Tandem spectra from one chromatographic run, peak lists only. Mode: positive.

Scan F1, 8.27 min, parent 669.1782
strong (> 15 %): 616.174 617.181 558.160 618.182 614.181 | weak (≤ 15 %): 654.159 557.162 622.033 237.143 309.129 178.119 559.169 235.117 615.967 519.130 614.902 162.974 621.391 555.163 438.210 567.132 498.165

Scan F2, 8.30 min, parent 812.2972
strong (> 15 %): 616.177 617.178 | weak (≤ 15 %): 618.174 188.927 619.178 615.183 578.397 195.022 341.245 526.151 385.175 790.045 614.179 385.147 767.176 184.066 437.179 743.207 768.118 556.136 192.945 600.096

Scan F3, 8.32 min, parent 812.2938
strong (> 15 %): 616.174 617.174 184.070 618.179 | weak (≤ 15 %): 594.892 521.143 644.863 594.349 556.165 741.100 584.763 194.082 355.077 609.143 634.071 277.212 663.113 594.180 512.143 514.900 337.218 777.003

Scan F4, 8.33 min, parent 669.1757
strong (> 15 %): 616.174 617.179 614.186 615.208 618.172 557.160 | weak (≤ 15 %): 615.172 656.163 558.169 356.167 538.396 617.254 414.800 473.355 360.800 384.040 633.175 480.265 623.047 654.165 443.850 508.882

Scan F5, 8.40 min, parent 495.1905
strong (> 15 %): 495.188 439.125 127.014 369.182 | weak (≤ 15 %): 184.073 227.049 313.115 228.048 195.041 199.040 179.045 137.006 181.027 183.036 328.132 175.019 148.119 165.136 295.188 176.016 211.048 329.120

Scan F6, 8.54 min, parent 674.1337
strong (> 15 %): 616.176 617.179 656.167 557.158 674.132 657.173 522.138 614.181 558.164 658.208 498.146 | weak (≤ 15 %): 618.176 658.169 521.141 519.144 452.058 615.079 286.096 558.232 526.028 617.517 556.024

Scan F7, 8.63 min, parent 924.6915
strong (> 15 %): 473.337 474.342 922.004 | weak (≤ 15 %): 923.003 475.341 699.943 616.178 143.980 617.165 463.682 474.434 921.925 338.149 421.282 557.154 618.208 384.215 498.132 521.152 614.211 889.840 477.190

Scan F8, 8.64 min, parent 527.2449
strong (> 15 %): 527.244 485.142 337.158 | weak (≤ 15 %): 245.844 353.090 213.070 243.022 339.159 392.800 405.396 486.145 324.656 332.975 483.923 525.190 281.098 423.204 488.973 187.016 299.115 320.244 313.046

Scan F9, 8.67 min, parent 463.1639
strong (> 15 %): 407.101 463.165 351.037 147.118 408.108 | weak (≤ 15 %): 159.078 177.032 165.030 141.068 352.048 227.042 314.126 129.956 243.078 420.340 147.090 164.927 359.985 168.059 151.019 415.257 112.998

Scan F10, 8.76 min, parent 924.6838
strong (> 15 %): 473.339 474.341 | weak (≤ 15 %): 922.008 475.346 474.407 616.171 476.349 282.280 433.152 667.178 211.149 796.057 187.079 366.977 923.004 402.149 477.348 617.180 620.222 892.772 585.061 659.172

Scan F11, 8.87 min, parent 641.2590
strong (> 15 %): 295.106 400.863 389.168 221.113 430.174 422.136 401.802 275.279 632.205 432.181 442.850 497.122 617.181 580.800 499.033 610.312 258.115 476.670 491.126 526.234 616.160 142.075

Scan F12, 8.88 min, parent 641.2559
strong (> 15 %): 523.406 231.181 641.261 503.190 623.241 331.794 570.156 513.151 384.173 436.128 606.154 164.070 371.158 542.144 279.102 511.131 618.179 328.125 412.165 172.993 357.105 226.936

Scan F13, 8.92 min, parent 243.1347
strong (> 15 %): 243.134 | weak (≤ 15 %): 110.963 240.935 170.937 179.983 241.262 199.017 99.904 191.182 200.875 238.857 201.860

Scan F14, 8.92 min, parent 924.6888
strong (> 15 %): 473.337 474.342 | weak (≤ 15 %): 922.008 475.341 923.009 235.133 476.340 616.183 688.109 251.894 667.502 425.266 581.883 399.105 308.983 353.108 654.266 703.008 299.050 322.757 387.015 473.169

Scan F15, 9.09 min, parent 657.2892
strong (> 15 %): 616.176 617.178 557.165 | weak (≤ 15 %): 558.166 618.180 614.179 555.167 615.196 559.173 657.287 625.257 619.185 301.147 408.231 558.098 334.955 257.324 219.129 498.131 587.242 627.272 561.569

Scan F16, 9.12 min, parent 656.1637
strong (> 15 %): 616.173 557.161 617.178 558.163 | weak (≤ 15 %): 625.259 618.185 555.166 320.038 219.989 284.149 483.429 327.222 244.861 291.179 283.065 494.519 545.166 555.270 215.043 499.173 225.101 226.996

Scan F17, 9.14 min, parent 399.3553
strong (> 15 %): 296.294 | weak (≤ 15 %): 399.356 387.997 117.957 280.865 378.993 137.136 285.958 115.089 297.299 241.133 357.130 379.318 312.090 371.975 378.003 298.301 397.321 326.055 384.286 397.198 231.166

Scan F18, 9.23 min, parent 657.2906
strong (> 15 %): 616.176 617.174 557.162 616.246 614.182 | weak (≤ 15 %): 625.256 618.178 558.167 135.088 617.339 369.101 472.016 116.048 293.180 498.159 280.112 617.273 287.149 178.081 594.233 374.133 615.001

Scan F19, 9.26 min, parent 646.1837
strong (> 15 %): 644.009 196.037 591.138 | weak (≤ 15 %): 644.132 197.059 483.123 541.260 219.111 279.102 237.106 631.181 358.023 590.126 606.698 318.131 604.179 486.099 642.040 173.072 347.050 192.937 374.167

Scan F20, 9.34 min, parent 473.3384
strong (> 15 %): 473.341 | weak (≤ 15 %): 151.929 446.005 352.120 181.022 373.076 333.222 370.895 277.898 192.990 435.273 437.129 97.992 209.100 307.259 326.094 309.186 442.331 316.117 452.853 427.273 471.118

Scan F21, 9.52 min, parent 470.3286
strong (> 15 %): 451.351 423.370 356.276 307.137 213.086 215.130 217.953 392.769 454.343 164.924 207.141 191.138 197.093 256.043 362.940 145.060 203.915 209.091 467.088 316.870 401.249 139.078

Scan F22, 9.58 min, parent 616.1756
strong (> 15 %): 616.175 557.162 558.165 | weak (≤ 15 %): 498.148 559.163 555.161 393.967 556.174 614.180 560.167 544.141 555.748 263.738 255.077 540.006 166.042 329.001 246.868 543.144 398.038 553.566 427.688

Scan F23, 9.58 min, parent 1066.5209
strong (> 15 %): 616.175 617.178 | weak (≤ 15 %): 618.178 614.181 615.183 619.177 617.299 433.123 634.184 445.015 618.246 501.510 559.174 616.299 607.966 539.080 614.249 620.609 629.973 610.439 616.436 390.098

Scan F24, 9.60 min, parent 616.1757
strong (> 15 %): 616.172 557.160 558.161 614.179 | weak (≤ 15 %): 555.164 498.149 559.162 543.139 392.359 316.944 262.902 499.164 544.157 209.183 496.155 279.820 415.967 614.315 519.955 557.233 557.295 558.247

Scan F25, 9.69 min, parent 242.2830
strong (> 15 %): 242.284 136.950 | weak (≤ 15 %): 198.062 197.847 223.173 147.117 152.899 162.899

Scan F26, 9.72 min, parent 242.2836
strong (> 15 %): 242.284 | weak (≤ 15 %): 182.091 133.097 141.134 204.919 196.948 156.128 191.103 187.000 181.909

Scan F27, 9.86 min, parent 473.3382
strong (> 15 %): 473.338 | weak (≤ 15 %): 250.231 197.126 426.817 440.239 301.105 471.005 210.145 233.165 450.534 210.174 352.870 115.958 216.120 409.147 158.962 247.112 426.152 107.086 392.178 394.295 314.941

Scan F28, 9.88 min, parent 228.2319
strong (> 15 %): 228.233 186.955 172.988 162.057 163.941 140.995 182.206 97.969 118.085 187.955 181.094 | weak (≤ 15 %): 135.940 129.951 198.992

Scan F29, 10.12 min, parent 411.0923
strong (> 15 %): 411.092 | weak (≤ 15 %): 282.122 335.989 268.997 154.120 333.854 362.759 321.109 137.069 226.056 266.223 211.143 286.846 169.107 199.876 225.056 227.074 285.122 368.796 268.042 382.037 320.985

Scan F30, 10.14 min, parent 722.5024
strong (> 15 %): 722.499 256.960 133.087 | weak (≤ 15 %): 230.121 718.797 291.228 572.004 706.457 473.339 177.115 248.207 184.076 263.163 445.212 474.342 247.207 618.417 266.207 438.281 121.062 260.898 720.600

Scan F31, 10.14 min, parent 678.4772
strong (> 15 %): 678.478 133.088 661.443 247.206 | weak (≤ 15 %): 616.183 579.526 662.442 187.885 231.075 248.199 335.257 188.973 215.090 228.233 365.771 121.061 231.033 131.068 557.159 335.141 177.117 95.088

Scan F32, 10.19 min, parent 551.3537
strong (> 15 %): 551.356 | weak (≤ 15 %): 470.825 107.031 186.083 398.720 142.066 518.045 156.078 507.306 173.088 171.059 259.119 287.150 398.903 209.048 216.778 121.058 313.036 481.351 357.797 121.102 465.235

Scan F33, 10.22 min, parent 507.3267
strong (> 15 %): 507.328 | weak (≤ 15 %): 187.077 272.201 473.342 171.064 141.082 250.998 422.228 389.200 200.099 311.136 490.047 105.070 172.064 387.347 155.072 479.338 170.090 202.077 232.092 256.900 421.218

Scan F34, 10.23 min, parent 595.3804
strong (> 15 %): 595.382 | weak (≤ 15 %): 509.267 115.080 364.434 186.085 142.939 301.033 130.065 361.015 170.090 201.050 511.275 187.076 359.193 552.239 466.345 593.472 315.181 401.456 518.257 155.065 556.718

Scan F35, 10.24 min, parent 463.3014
strong (> 15 %): 463.303 337.161 155.064 | weak (≤ 15 %): 156.091 318.837 377.192 251.235 393.837 286.998 322.043 445.795 394.169 300.171 354.866 419.176 421.185 307.256 420.223 423.207 444.814 378.196 398.177

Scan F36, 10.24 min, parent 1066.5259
strong (> 15 %): 616.176 617.178 | weak (≤ 15 %): 614.182 618.180 634.261 617.291 561.927 580.172 657.204 374.952 507.274 615.182 619.325 619.189 788.331 634.185 615.799 613.764 616.822 256.018 1064.357 184.989

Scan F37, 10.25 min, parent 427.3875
strong (> 15 %): 324.326 325.328 410.304 427.389 411.303 325.360 | weak (≤ 15 %): 157.083 173.132 187.016 332.997 159.073 168.085 358.764 200.070 355.230 350.274 143.070 230.103 196.112 355.308 133.049 144.078

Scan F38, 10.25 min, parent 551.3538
strong (> 15 %): 551.356 | weak (≤ 15 %): 465.243 287.147 425.223 149.132 186.091 242.292 171.064 220.175 371.101 111.039 549.398 522.961 498.555 156.078 507.283 200.867 215.090 396.121 227.122 408.693 169.081

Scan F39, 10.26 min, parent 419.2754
strong (> 15 %): 419.278 | weak (≤ 15 %): 155.072 293.124 191.105 359.201 379.861 127.036 200.110 244.938 167.179 255.904 273.156 333.211 377.219 378.227 171.060 184.073 271.225 211.150 313.208 251.052 173.090

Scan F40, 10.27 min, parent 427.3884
strong (> 15 %): 324.327 410.304 325.332 354.317 168.080 350.280 196.081 188.070 355.327 144.079 411.310 427.385 208.147 | weak (≤ 15 %): 167.070 189.846 146.094 183.106 178.121 182.066 143.082 155.084 224.151

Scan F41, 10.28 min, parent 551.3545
strong (> 15 %): 551.355 | weak (≤ 15 %): 171.064 95.009 369.801 477.113 444.152 371.111 468.989 201.998 98.034 199.102 517.099 264.267 114.948 307.218 177.107 415.035 252.165 144.063 172.959 451.361 535.026

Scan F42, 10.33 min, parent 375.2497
strong (> 15 %): 375.251 | weak (≤ 15 %): 209.115 249.138 273.163 329.322 294.820 373.218 163.902 135.114 166.093 229.112 284.266 309.252 314.264 137.085 249.109 339.372 373.353 331.313 348.990 366.212 373.414

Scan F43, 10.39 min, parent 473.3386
strong (> 15 %): 473.338 169.034 | weak (≤ 15 %): 311.104 373.813 360.366 213.117 294.205 96.075 384.847 397.170 403.873 453.348 325.297 432.978 433.239 63.964 417.326 313.271 54.994 116.138 197.115

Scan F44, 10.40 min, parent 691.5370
strong (> 15 %): 184.074 691.537 185.071 242.285 | weak (≤ 15 %): 123.965 345.323 185.958 296.049 396.774 688.510 429.326 335.162 470.333 688.641 187.087 583.442 689.541 510.273 104.108 106.986 321.138 630.113

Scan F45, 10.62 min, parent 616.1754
strong (> 15 %): 616.175 558.161 557.161 614.186 498.149 | weak (≤ 15 %): 600.388 105.070 396.738 492.572 152.054 559.160 318.127 527.009 322.231 319.225 557.380 265.863 560.156 226.044 558.206 120.966 477.386

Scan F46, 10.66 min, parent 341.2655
strong (> 15 %): 341.266 241.862 | weak (≤ 15 %): 195.244 230.088 135.082 244.848 172.970 339.284 283.121 339.310 184.068 222.807 163.079 301.137 264.264 338.877

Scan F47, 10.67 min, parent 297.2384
strong (> 15 %): 297.240 264.720 240.239 | weak (≤ 15 %): 273.179 257.072 249.923 259.103 255.227 164.152 275.247 211.160 295.188 217.988 189.157 258.240 295.236 287.033 222.870 257.254 245.231 273.097

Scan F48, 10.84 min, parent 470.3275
strong (> 15 %): 451.353 452.357 283.138 301.723 233.775 405.269 357.199 187.075 312.993 153.085 372.708 409.373 299.064 468.227 211.111 352.254 468.287 389.322 171.074 186.099 107.045 215.037

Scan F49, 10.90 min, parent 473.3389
strong (> 15 %): 473.338 | weak (≤ 15 %): 315.185 137.013 118.096 123.028 222.090 258.256 385.058 470.850 457.319 219.032 335.884 412.237 161.097 233.174 365.821 264.258 280.189 399.213 169.086 288.107 289.840

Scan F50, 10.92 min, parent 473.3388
strong (> 15 %): 473.338 | weak (≤ 15 %): 471.210 471.321 425.795 315.191 341.767 344.688 323.951 431.033 427.277 348.945 455.323 396.908 303.851 175.083 217.947 284.300 440.206 457.183 412.100 440.665 385.237

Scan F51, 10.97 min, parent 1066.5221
strong (> 15 %): 616.174 617.180 618.176 | weak (≤ 15 %): 614.173 615.187 536.263 579.876 619.176 252.882 620.178 611.732 616.100 585.081 533.014 621.976 311.051 162.908 388.185 539.841 706.106 607.148 540.308

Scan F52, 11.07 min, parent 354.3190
strong (> 15 %): 184.070 331.299 264.266 230.142 124.045 185.081 256.262 | weak (≤ 15 %): 239.245 245.222 279.242 324.319 312.846 325.330 111.060 125.005 159.135 309.843 313.289 213.144 195.934 332.305 265.273

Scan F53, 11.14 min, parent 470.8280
strong (> 15 %): 451.353 452.365 224.118 382.158 241.139 184.081 187.073 453.382 194.071 453.336 135.026 374.879 173.061 195.116 243.013 409.288 204.930 188.070 197.087 199.079 185.094 435.369

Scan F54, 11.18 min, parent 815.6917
strong (> 15 %): 184.074 813.669 104.108 | weak (≤ 15 %): 345.848 367.831 634.618 815.687 755.036 299.074 460.952 264.268 572.128 239.103 346.040 645.990 580.374 360.766 430.162 802.521 501.128 511.411 619.218

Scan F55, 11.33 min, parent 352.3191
strong (> 15 %): 184.074 264.265 335.295 125.001 127.116 230.137 265.270 | weak (≤ 15 %): 170.160 293.245 98.989 191.136 266.278 109.097 115.958 264.309 123.116 329.109 185.086 148.083 174.828 97.097 331.299

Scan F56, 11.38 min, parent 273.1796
strong (> 15 %): 230.220 229.215 273.176 231.229 248.228 | weak (≤ 15 %): 96.087 169.188 247.222 117.087 212.204 232.219 113.084 131.103 132.109 135.123 271.290 111.116 150.943 153.992 122.102 181.030 95.057

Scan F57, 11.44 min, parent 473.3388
strong (> 15 %): 473.337 | weak (≤ 15 %): 140.043 196.020 402.273 207.136 131.085 191.152 413.182 355.215 217.118 178.969 124.998 198.065 471.282 164.114 213.051 263.138 185.075 400.159 453.365

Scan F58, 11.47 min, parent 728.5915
strong (> 15 %): 278.245 473.340 184.073 279.247 | weak (≤ 15 %): 542.450 668.491 317.150 135.116 725.539 95.083 444.018 253.024 278.298 543.440 222.072 667.453 211.970 587.502 591.559 726.543 473.429 361.125

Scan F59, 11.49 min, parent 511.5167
strong (> 15 %): 256.262 473.342 474.346 257.265 | weak (≤ 15 %): 125.096 251.005 509.412 113.099 199.076 470.825 188.070 252.263 134.092 137.136 116.951 269.010 440.244 470.320 341.238 471.338 211.137 284.324

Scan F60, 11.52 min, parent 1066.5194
strong (> 15 %): 616.176 617.179 618.186 | weak (≤ 15 %): 615.174 614.179 634.193 619.184 275.003 193.081 163.908 278.336 614.237 445.112 538.429 571.971 355.070 614.346 616.297 457.157 610.435 335.836 793.363

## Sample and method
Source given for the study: mixed oral bacterial isolates
Instrument: maXis
Sample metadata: material: biofilm extract; medium: SHI medium with sucrose
Title: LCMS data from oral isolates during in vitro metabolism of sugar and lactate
